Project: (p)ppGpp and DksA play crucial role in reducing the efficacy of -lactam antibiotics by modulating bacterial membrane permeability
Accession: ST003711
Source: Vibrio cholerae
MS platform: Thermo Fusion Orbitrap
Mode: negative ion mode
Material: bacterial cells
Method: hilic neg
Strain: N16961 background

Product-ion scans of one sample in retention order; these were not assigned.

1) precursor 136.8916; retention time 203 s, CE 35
59.0330 / 119
77.9642 / 109
93.0341 / 192
99.9252 / 488
136.8913 / 999

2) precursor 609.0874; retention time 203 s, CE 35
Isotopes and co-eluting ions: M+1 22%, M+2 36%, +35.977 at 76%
135.0308 / 309
245.0428 / 26
267.0732 / 999
268.0770 / 32
280.0496 / 21
341.0055 / 192
573.1113 / 47

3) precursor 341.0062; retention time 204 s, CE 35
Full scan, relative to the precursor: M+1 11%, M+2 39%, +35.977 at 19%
92.0248 / 22
135.0308 / 999
267.0731 / 788
268.0768 / 23

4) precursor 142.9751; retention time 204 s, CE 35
59.0135 / 999

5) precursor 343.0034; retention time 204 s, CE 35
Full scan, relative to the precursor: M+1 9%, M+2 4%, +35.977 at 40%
54.0615 / 29
69.0162 / 24
78.9585 / 102
135.0308 / 999
152.9955 / 138
162.9261 / 21
171.0060 / 45
209.2485 / 20
245.0423 / 199
267.0730 / 709
268.0767 / 30
283.2637 / 133

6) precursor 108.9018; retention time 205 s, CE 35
72.1676 / 927
91.6623 / 999
98.3336 / 918
106.3811 / 937

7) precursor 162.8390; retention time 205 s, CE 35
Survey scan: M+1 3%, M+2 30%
90.9550 / 173
93.9394 / 185
101.0118 / 189
116.1127 / 233
162.8385 / 999

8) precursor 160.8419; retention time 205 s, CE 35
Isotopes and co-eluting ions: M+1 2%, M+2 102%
59.0134 / 202
66.0470 / 149
87.0083 / 382
159.0592 / 176
160.8417 / 999

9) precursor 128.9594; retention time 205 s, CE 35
51.5186 / 888
52.4890 / 834
54.1228 / 836
62.5834 / 818
80.6020 / 970
93.0367 / 828
94.7880 / 858
107.1268 / 836
109.8985 / 899
120.8061 / 999

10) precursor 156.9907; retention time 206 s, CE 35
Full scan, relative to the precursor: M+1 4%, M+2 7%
59.0135 / 999

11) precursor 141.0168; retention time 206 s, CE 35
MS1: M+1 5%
59.0135 / 999

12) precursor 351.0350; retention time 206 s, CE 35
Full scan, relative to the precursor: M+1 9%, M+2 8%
135.0308 / 999
267.0731 / 747

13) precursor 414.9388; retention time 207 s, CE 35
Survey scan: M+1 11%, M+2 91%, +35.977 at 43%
68.9770 / 47
108.1353 / 49
108.9013 / 144
117.1468 / 52
135.0307 / 693
149.9904 / 48
149.9973 / 68
150.0041 / 76
151.8480 / 46
162.1111 / 57
266.8618 / 52
267.0731 / 999
341.0061 / 60
349.3687 / 49
357.7210 / 50
400.9267 / 47
405.9455 / 49

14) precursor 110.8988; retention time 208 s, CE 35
59.1807 / 747
60.3755 / 765
65.7408 / 788
68.0139 / 999
79.6259 / 773
85.4614 / 751
92.2084 / 831

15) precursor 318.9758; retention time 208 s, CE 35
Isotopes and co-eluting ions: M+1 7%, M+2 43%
73.0198 / 45
78.9587 / 339
94.9245 / 63
96.9691 / 43
114.1560 / 41
132.8333 / 45
137.9844 / 47
152.9953 / 496
171.0063 / 220
189.8183 / 42
244.1337 / 40
245.0428 / 999
301.9530 / 51

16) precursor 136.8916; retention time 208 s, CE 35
93.0340 / 210
99.9255 / 332
115.9400 / 121
136.8913 / 999

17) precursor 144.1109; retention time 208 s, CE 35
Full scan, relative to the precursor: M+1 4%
60.0168 / 424
62.9612 / 399
68.9542 / 425
71.0271 / 426
77.9744 / 380
101.1019 / 437
144.1110 / 999

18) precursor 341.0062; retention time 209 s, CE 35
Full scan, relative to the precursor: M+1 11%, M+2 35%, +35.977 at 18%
92.0248 / 21
135.0308 / 999
267.0731 / 785
268.0762 / 35

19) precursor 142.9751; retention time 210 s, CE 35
59.0135 / 999

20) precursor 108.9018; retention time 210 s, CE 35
51.8203 / 803
53.7375 / 768
53.8637 / 829
60.2105 / 938
64.0722 / 944
78.6193 / 718
80.4216 / 839
86.6995 / 999

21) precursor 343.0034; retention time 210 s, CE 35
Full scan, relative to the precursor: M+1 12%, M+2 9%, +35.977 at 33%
62.9799 / 21
78.9587 / 117
125.1633 / 26
135.0308 / 999
136.0340 / 26
136.8960 / 23
152.9954 / 166
171.0059 / 90
245.0429 / 337
267.0731 / 813
268.0769 / 31
283.2640 / 117
294.0777 / 26
294.7201 / 25
304.0314 / 24

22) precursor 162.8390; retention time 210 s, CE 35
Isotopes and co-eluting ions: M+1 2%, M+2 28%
61.9880 / 294
72.2338 / 252
75.3036 / 218
75.9335 / 210
79.1925 / 231
98.3715 / 210
139.4237 / 256
162.8385 / 999

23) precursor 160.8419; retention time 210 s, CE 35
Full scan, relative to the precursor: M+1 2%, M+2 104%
50.9818 / 149
59.0134 / 181
61.0373 / 145
63.0296 / 144
68.9330 / 151
74.9516 / 132
87.0081 / 408
125.9780 / 156
129.0864 / 137
149.9863 / 246
150.0006 / 208
160.8415 / 999

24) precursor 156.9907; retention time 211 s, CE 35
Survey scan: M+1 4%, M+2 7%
59.0135 / 999

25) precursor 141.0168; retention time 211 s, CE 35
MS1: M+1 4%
59.0135 / 999

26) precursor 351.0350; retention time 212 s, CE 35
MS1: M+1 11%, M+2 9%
92.0250 / 30
135.0308 / 999
267.0731 / 800
268.0772 / 23

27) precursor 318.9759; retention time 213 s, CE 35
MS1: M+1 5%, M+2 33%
78.9587 / 417
94.9246 / 50
96.9693 / 43
152.9953 / 701
171.0059 / 260
245.0428 / 999
258.7837 / 56
270.9095 / 42
301.1917 / 40

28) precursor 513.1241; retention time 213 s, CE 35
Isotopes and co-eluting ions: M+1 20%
78.9588 / 87
152.9954 / 369
171.0059 / 141
245.0428 / 999
246.0465 / 28
267.0733 / 32
477.1713 / 38

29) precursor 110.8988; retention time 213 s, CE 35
55.1530 / 761
55.3680 / 689
61.8722 / 842
68.9446 / 999
105.6563 / 803

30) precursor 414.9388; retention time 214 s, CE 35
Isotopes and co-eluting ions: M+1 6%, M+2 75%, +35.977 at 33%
51.0557 / 50
68.9514 / 48
101.0193 / 55
108.9013 / 169
120.0721 / 52
135.0307 / 561
171.0899 / 61
267.0730 / 999
292.3174 / 57
341.0048 / 123
360.6975 / 55
380.4063 / 60
